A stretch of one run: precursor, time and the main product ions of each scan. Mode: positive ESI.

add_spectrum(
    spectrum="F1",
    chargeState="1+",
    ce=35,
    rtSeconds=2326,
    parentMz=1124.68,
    mz=[994.60, 995.57, 1038.70, 1065.61, 1066.61, 1095.63, 1096.72, 1105.72, 1106.67],
    intensity=[7, 6, 3, 84, 100, 4, 3, 19, 24]
)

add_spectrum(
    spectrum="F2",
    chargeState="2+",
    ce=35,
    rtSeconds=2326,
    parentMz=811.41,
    mz=[666.12, 680.07, 680.88, 722.39, 723.17, 736.60, 737.44, 788.18, 788.92, 793.20, 794.15, 801.76, 994.38, 1065.50, 1066.50, 1164.50, 1165.60, 1166.51, 1221.56, 1222.63],
    intensity=[14, 44, 7, 7, 7, 100, 19, 16, 4, 7, 4, 6, 3, 8, 4, 16, 11, 3, 5, 5]
)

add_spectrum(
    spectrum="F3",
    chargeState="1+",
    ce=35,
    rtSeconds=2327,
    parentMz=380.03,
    mz=[311.97],
    intensity=[100]
)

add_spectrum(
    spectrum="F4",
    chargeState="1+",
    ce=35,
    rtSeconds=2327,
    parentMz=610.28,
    mz=[174.13, 195.04, 236.25, 365.22, 366.21, 368.13, 397.24, 398.23, 436.20, 437.31, 448.22, 449.31, 577.28, 578.34, 592.29],
    intensity=[4, 14, 7, 13, 4, 11, 98, 27, 14, 3, 100, 25, 23, 9, 4]
)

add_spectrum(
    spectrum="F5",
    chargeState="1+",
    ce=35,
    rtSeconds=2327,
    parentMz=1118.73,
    mz=[608.53, 697.58, 908.77, 991.88, 1048.10, 1091.85, 1100.85, 1102.33],
    intensity=[53, 49, 67, 100, 83, 17, 39, 58]
)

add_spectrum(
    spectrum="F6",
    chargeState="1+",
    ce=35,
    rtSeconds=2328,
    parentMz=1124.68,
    mz=[994.54, 995.61, 1038.62, 1065.60, 1066.62, 1096.73, 1105.84, 1106.69],
    intensity=[4, 7, 4, 48, 100, 4, 15, 24]
)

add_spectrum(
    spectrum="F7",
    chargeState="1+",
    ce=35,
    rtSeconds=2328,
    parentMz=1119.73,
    mz=[529.41, 570.21, 643.43, 707.46, 810.26, 827.86, 871.50, 876.60, 910.88, 932.53, 962.43, 1008.79, 1061.64, 1075.96, 1076.75, 1084.20, 1091.81, 1102.56],
    intensity=[14, 82, 9, 79, 98, 56, 21, 20, 29, 24, 62, 100, 43, 36, 58, 43, 89, 25]
)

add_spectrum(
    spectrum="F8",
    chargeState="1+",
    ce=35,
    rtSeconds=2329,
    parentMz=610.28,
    mz=[195.18, 236.19, 365.24, 366.19, 368.14, 369.25, 397.27, 398.27, 436.13, 437.21, 448.22, 449.33, 577.28, 578.30, 592.30],
    intensity=[15, 8, 12, 5, 11, 3, 100, 31, 14, 4, 94, 29, 23, 11, 4]
)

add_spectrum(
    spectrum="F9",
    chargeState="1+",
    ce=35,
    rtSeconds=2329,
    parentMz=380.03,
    mz=[311.94],
    intensity=[100]
)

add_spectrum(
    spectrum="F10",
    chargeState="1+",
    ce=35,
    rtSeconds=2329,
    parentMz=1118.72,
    mz=[666.17, 763.78, 795.19, 947.49, 956.10, 992.50, 1005.28, 1007.54, 1081.91, 1090.68, 1091.79],
    intensity=[73, 100, 52, 36, 35, 24, 69, 49, 77, 41, 49]
)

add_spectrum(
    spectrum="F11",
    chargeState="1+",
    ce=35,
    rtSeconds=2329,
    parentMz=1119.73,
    mz=[428.45, 538.35, 575.47, 609.52, 680.21, 683.02, 795.42, 810.87, 855.29, 908.36, 910.97, 939.10, 941.63, 955.28, 956.72, 971.99, 994.80, 1003.88, 1021.81, 1048.06, 1057.36, 1075.85, 1089.83, 1092.86, 1100.84],
    intensity=[30, 17, 28, 51, 16, 78, 24, 52, 28, 48, 53, 35, 35, 18, 83, 100, 13, 13, 15, 76, 17, 22, 32, 10, 65]
)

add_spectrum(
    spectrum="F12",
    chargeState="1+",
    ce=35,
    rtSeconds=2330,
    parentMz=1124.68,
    mz=[994.54, 995.57, 1038.59, 1065.70, 1066.66, 1096.58, 1105.73, 1106.63],
    intensity=[6, 7, 4, 74, 100, 5, 18, 23]
)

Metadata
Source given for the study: Brassica oleracea var. capitata
MS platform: LTQ-FT (Thermo Fisher Scientific)
Sample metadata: cultivar: YR Seisyun; tissue: leaf; treatment: 0t compost
Study: Effect of compost for cabbage metabolites
Repository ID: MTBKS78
